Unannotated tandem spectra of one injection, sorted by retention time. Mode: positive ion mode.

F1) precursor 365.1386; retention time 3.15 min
Strong: 365.1360 | Weak: 119.0233 / 122.0925 / 164.0695 / 167.0701 / 181.1203 / 184.0728 / 271.1642 / 283.0984 / 292.2024 / 302.0687 / 321.1658 / 331.1871 / 345.2413

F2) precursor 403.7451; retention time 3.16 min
Strong: 133.0856 / 177.1127 / 265.1655 / 276.1714 / 384.2377 / 384.7305 / 387.1546 / 392.7474 / 393.2125 / 393.2528 / 395.2270 / 395.7266 / 396.2194 / 401.7605

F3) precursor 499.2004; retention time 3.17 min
Strong: 99.0569 / 133.0575 / 137.0592 / 181.0503 / 203.1015 / 298.1732 / 307.1835 / 338.1109 / 339.1766 / 365.0940 / 450.2398 / 463.7036 / 496.1885 / 497.2267

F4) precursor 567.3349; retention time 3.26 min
Strong: 567.3287 | Weak: 121.0906 / 193.0100 / 210.0968 / 243.0106 / 265.0668 / 277.0363 / 338.1156 / 360.1080 / 360.2061 / 421.0915 / 514.7861 / 564.2125 / 564.8162

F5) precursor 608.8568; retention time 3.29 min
Strong: 133.0866 / 243.1192 / 267.1185 / 349.1779 / 597.8505 / 598.3593 / 598.8644 / 600.3353 / 600.8380 / 601.3532 / 606.3656 / 606.8652 / 606.9008 | Weak: 589.3550

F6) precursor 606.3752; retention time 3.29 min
Strong: 95.0527 / 133.0827 / 305.1566 / 349.1821 / 366.1304 / 393.2180 / 597.8575 / 598.3532 / 598.8665 / 600.3363 / 600.8320 / 601.3362 / 603.2337 / 606.3745

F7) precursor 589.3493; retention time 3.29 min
Strong: 586.8527 / 589.3405 | Weak: 91.0599 / 209.1183 / 239.1490 / 283.1788 / 337.1024 / 345.1529 / 371.2168 / 411.2281 / 515.7612 / 545.8068 / 578.3546 / 583.8613

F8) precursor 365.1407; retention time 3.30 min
Strong: 365.1364 | Weak: 133.1011 / 137.1314 / 150.0648 / 154.0264 / 170.0906 / 174.0599 / 188.0976 / 209.0866 / 213.0553 / 273.1815 / 280.1092 / 291.0516 / 326.0695

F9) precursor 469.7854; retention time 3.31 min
Strong: 133.0845 / 450.2722 / 450.7747 / 459.2867 / 459.7896 / 461.2625 / 461.7689 / 467.3029 / 467.8024 / 469.7807 | Weak: 221.1371 / 458.7858 / 462.2691 / 462.7668

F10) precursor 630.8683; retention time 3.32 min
Strong: 133.0865 / 177.1113 / 261.1325 / 305.1606 / 337.1037 / 365.1354 / 437.2426 / 611.3524 / 619.8716 / 620.3672 / 622.3436 / 622.8470 / 628.3821 / 628.8830

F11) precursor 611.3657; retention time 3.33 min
Strong: 133.0872 / 159.1136 / 221.0779 / 251.1577 / 283.1664 / 340.1074 / 462.1723 / 536.3181 / 600.3232 / 600.8256 / 608.3126 / 608.7120 / 608.8293 / 609.3456

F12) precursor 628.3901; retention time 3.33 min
Strong: 133.0860 / 167.0652 / 349.1841 / 393.2094 / 437.2369 / 446.0605 / 593.9884 / 619.8695 / 620.3809 / 621.3661 / 622.3508 / 622.8475 / 624.3558 / 628.3833

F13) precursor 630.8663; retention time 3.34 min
Strong: 365.1398 / 620.8587 / 622.3500 / 622.8482 / 628.3755 / 628.8889 / 630.8575 | Weak: 133.0858 / 155.0705 / 287.1523 / 305.1536 / 349.1747 / 619.8663 / 620.3776

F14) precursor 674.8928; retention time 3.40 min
Strong: 337.1055 / 666.3698 / 672.4014 / 672.9116 / 674.8839 | Weak: 133.0859 / 177.1116 / 349.1772 / 361.1778 / 437.2389 / 438.2263 / 503.2986 / 666.8712 / 667.3649

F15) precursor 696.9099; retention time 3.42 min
Strong: 133.0852 / 140.0876 / 261.1245 / 277.1697 / 369.2326 / 437.2362 / 694.4199 / 694.9298 / 696.9026 | Weak: 383.1435 / 487.4879 / 525.3227 / 685.9025 / 695.0612

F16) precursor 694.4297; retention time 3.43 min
Strong: 111.0431 / 133.0869 / 195.0982 / 271.0987 / 300.1849 / 331.6938 / 365.1338 / 394.2280 / 660.7997 / 678.6738 / 685.9030 / 686.4200 / 688.3906 / 688.8867

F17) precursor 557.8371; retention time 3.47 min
Strong: 547.3464 / 549.3180 / 555.3532 / 555.8539 / 557.8299 | Weak: 133.0861 / 134.0892 / 331.1125 / 384.7214 / 539.3595 / 546.8400 / 547.8410 / 549.8188 / 555.2628

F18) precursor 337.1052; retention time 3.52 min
Strong: 335.1825 / 337.1042 | Weak: 119.0168 / 238.1046 / 243.1128 / 243.1779 / 257.0555 / 257.1638 / 263.1282 / 283.9587 / 306.0902 / 307.9924 / 335.1470

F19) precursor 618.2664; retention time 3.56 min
Strong: 117.0707 / 157.1137 / 165.1077 / 227.1436 / 277.1424 / 279.1883 / 301.6924 / 358.8643 / 368.2312 / 401.1309 / 409.2429 / 432.2702 / 457.7805 / 615.2338

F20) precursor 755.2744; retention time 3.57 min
Strong: 337.1042 / 338.1086 | Weak: 131.0867 / 226.1739 / 245.1385 / 293.1822 / 339.1089 / 372.7391 / 406.9937 / 409.2550 / 433.2525 / 528.0563 / 582.0085 / 609.3206

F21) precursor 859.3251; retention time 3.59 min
Strong: 131.0851 / 441.1511 / 442.1620 | Weak: 107.0462 / 114.0706 / 166.0517 / 277.1191 / 303.1202 / 362.7237 / 398.4396 / 439.1841 / 445.1819 / 507.2941 / 803.8515

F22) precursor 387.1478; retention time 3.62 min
Strong: 167.0711 / 195.0669 / 202.0744 / 215.0674 / 251.0738 / 307.0962 / 319.0960 / 320.0958 / 337.1076 / 339.1234 / 340.1257 / 351.1206 / 357.1296 / 369.1340

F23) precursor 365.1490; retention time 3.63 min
Strong: 96.0555 / 184.0782 / 187.1199 / 199.1092 / 208.1504 / 209.0406 / 219.0665 / 292.0903 / 316.1052 / 332.1866 / 343.0064 / 345.2377 / 363.1802 / 363.2220

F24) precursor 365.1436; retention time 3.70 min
Strong: 107.0880 / 119.0798 / 147.0456 / 174.0862 / 181.0493 / 182.0609 / 243.0914 / 253.1152 / 283.0485 / 306.1359 / 313.1995 / 323.1646 / 334.1356 / 363.2091

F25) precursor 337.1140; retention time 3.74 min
Strong: 100.9727 / 131.0493 / 133.1057 / 195.0955 / 201.0046 / 209.1585 / 221.1903 / 231.0586 / 248.9005 / 257.1512 / 282.1559 / 308.8934 / 315.0810 / 335.1853

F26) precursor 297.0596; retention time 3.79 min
Strong: 297.0554 | Weak: 109.0751 / 158.9758 / 159.0834 / 184.9919 / 200.9899 / 202.9855 / 209.1165 / 212.0811 / 255.0089 / 256.0101 / 257.0047 / 257.2483 / 277.1715

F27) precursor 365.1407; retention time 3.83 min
Strong: 363.1748 / 365.1367 | Weak: 137.0475 / 166.1310 / 167.0651 / 201.0468 / 243.0943 / 278.1360 / 301.0984 / 311.1687 / 331.2052 / 363.2190

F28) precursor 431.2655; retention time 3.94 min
Strong: 227.1255 / 228.1320 | Weak: 105.0383 / 149.0570 / 159.1688 / 163.0779 / 166.0030 / 171.1033 / 257.0492 / 274.1813 / 373.1882 / 389.1562 / 395.2812 / 398.2133

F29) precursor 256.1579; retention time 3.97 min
Strong: 105.0344 / 163.0759 | Weak: 164.0782

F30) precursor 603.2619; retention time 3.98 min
Strong: 261.1107 / 365.1343 / 366.1338 / 367.1427 | Weak: 145.0681 / 168.0973 / 179.0607 / 207.0762 / 211.0692 / 262.1175 / 275.2062 / 422.2512 / 425.2470 / 501.3159

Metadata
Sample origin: Homo sapiens
MS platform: maXis
Run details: material: skin swab
Project: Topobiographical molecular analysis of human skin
